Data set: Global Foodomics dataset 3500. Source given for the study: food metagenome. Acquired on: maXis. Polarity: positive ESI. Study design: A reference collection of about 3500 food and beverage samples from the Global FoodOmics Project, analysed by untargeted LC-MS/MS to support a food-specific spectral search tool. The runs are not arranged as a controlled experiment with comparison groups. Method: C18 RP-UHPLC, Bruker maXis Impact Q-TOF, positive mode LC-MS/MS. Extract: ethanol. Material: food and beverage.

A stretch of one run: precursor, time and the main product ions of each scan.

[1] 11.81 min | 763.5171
101.0710,100; 164.0086,26; 621.4835,17; 719.4663,12; 599.5074,11;
120.9657,9; 622.4893,8; 102.0748,6; 439.2285,5; 600.5101,4;
720.4719,4; 623.4878,3

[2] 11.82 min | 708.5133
607.3923,100; 551.3284,94; 663.4562,91; 495.2666,63; 608.3949,45;
664.4567,39; 552.3336,31; 496.2688,23; 665.4621,9; 609.4038,9;
439.2020,7; 553.3319,6; 705.4620,4; 705.7963,4; 497.2800,4;
708.5152,3; 440.2066,2; 205.0722,2; 577.4428,2; 495.1857,2;
706.4666,2

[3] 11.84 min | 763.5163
101.0711,100; 164.0091,24; 621.4839,19; 719.4651,12; 599.5076,11;
120.9659,11; 622.4861,9; 102.0735,6; 600.5045,6; 439.2310,4;
720.4609,3; 263.2395,2

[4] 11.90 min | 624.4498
622.0300,100; 624.4503,71; 540.0027,10; 477.9900,4; 558.0199,3;
475.9973,2; 415.9736,2; 455.9955,2; 351.9662,2

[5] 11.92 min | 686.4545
686.4502,100; 671.1158,5; 475.2980,5; 409.2680,4; 417.2463,4;
216.9241,3; 481.8143,3; 670.7824,3; 650.4158,3; 359.2019,3;
423.2661,3; 539.3555,3; 671.4351,2; 510.8388,2; 534.3348,2;
651.4272,2; 452.2776,2; 389.2583,2; 394.2285,2; 539.8366,2;
591.3522,2

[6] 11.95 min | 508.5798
508.5811,100; 135.0010,4

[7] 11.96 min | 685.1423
670.7845,100; 409.7707,81; 117.0901,70; 682.4636,70; 533.3311,61;
341.1958,60; 475.2904,60; 496.3279,59; 438.2874,58; 560.5441,57;
559.5340,56; 671.4545,55; 447.2997,53; 351.2293,50; 671.1135,49;
681.9789,47; 394.7441,44; 157.1226,43; 438.7930,43; 683.4244,42;
525.3463,41

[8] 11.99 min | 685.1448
615.4909,100; 679.4541,53; 505.3395,52; 682.4620,51; 616.5095,51;
447.2945,48; 559.5161,47; 683.4460,46; 117.0936,46; 671.4421,45;
380.2502,45; 487.3293,45; 525.3531,45; 475.2921,44; 496.3327,43;
394.2491,42; 438.7942,40; 313.1989,40

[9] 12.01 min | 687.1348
687.1354,100; 685.4360,14; 409.2682,5; 117.0902,4; 563.3734,3;
563.4656,3; 679.4730,3; 505.3357,3; 616.5042,3; 186.1220,3;
313.2004,2; 380.2435,2; 621.4173,2; 467.3057,2; 389.2548,2;
438.2841,2; 680.4839,2

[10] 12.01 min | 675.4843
675.4863,100; 606.5508,7; 158.9667,7

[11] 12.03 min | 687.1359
687.1354,100; 685.4353,14; 679.4574,4; 135.0036,3; 351.2286,3;
389.2549,3; 621.4232,3; 447.2987,3; 505.3306,3; 322.2011,3;
563.4643,2; 684.4522,2; 365.1041,2; 409.2589,2; 438.2885,2;
525.8458,2; 563.3802,2; 560.5156,2; 313.2006,2

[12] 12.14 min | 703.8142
690.1281,100; 690.4641,59; 481.3083,54; 591.3673,53; 423.7676,52;
510.3252,50; 394.2454,49; 641.5128,48; 701.5316,46; 691.1481,45;
533.3266,41

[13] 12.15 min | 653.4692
653.4703,100; 337.1024,9

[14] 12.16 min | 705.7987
705.8012,100; 423.2646,8; 703.5463,8; 641.5115,6; 417.2494,5;
690.4663,5; 510.3290,5; 452.2793,4; 649.4249,4; 642.5115,4;
690.1328,3; 690.8035,3; 533.3313,3; 132.9877,3; 157.1225,3;
481.3133,3

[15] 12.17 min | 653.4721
653.4703,100; 337.1104,6

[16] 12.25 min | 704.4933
704.5038,100; 226.9542,20; 690.1262,17; 690.4691,16

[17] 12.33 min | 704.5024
704.5058,100; 438.2925,14; 203.0518,11; 525.8480,10

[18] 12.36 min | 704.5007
704.5090,100; 438.2867,26; 389.2585,15; 702.1567,15; 467.3132,13;
447.2913,12; 409.2724,12; 701.4783,11; 291.2184,10

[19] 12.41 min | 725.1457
725.1454,100; 423.2635,16; 148.9978,14; 685.4343,11; 723.4911,10;
710.1382,8; 706.1512,7; 597.4921,7; 599.5011,7; 475.2890,6;
577.5277,6; 709.4846,6; 575.5011,6; 591.3776,6; 533.3223,6;
706.4848,5; 481.3070,5; 510.3370,5; 709.7958,5; 649.4116,5

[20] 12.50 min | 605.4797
605.4796,100; 383.3145,15; 495.4420,14; 355.2894,9; 496.4470,8;
327.2537,7; 377.2651,6; 349.2387,6; 517.4270,6; 518.4288,6;
282.3143,5; 299.2204,5; 384.3242,5; 405.2985,4

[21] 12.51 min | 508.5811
508.5839,100; 508.5020,6

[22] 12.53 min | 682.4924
682.4927,100; 658.1371,7; 679.4625,5; 160.0325,5

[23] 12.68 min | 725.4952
725.4965,100; 148.9959,13; 685.4388,10; 597.4868,9; 686.4412,9;
723.4984,8; 409.2746,8; 657.5067,7; 525.3561,7; 389.2453,6;
621.4203,6

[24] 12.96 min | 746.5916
678.6020,100; 679.6029,47; 744.8378,21; 680.6069,11; 744.5021,9;
744.1576,8; 700.5859,6; 525.3539,3; 743.4551,3; 226.9504,3;
158.9686,3
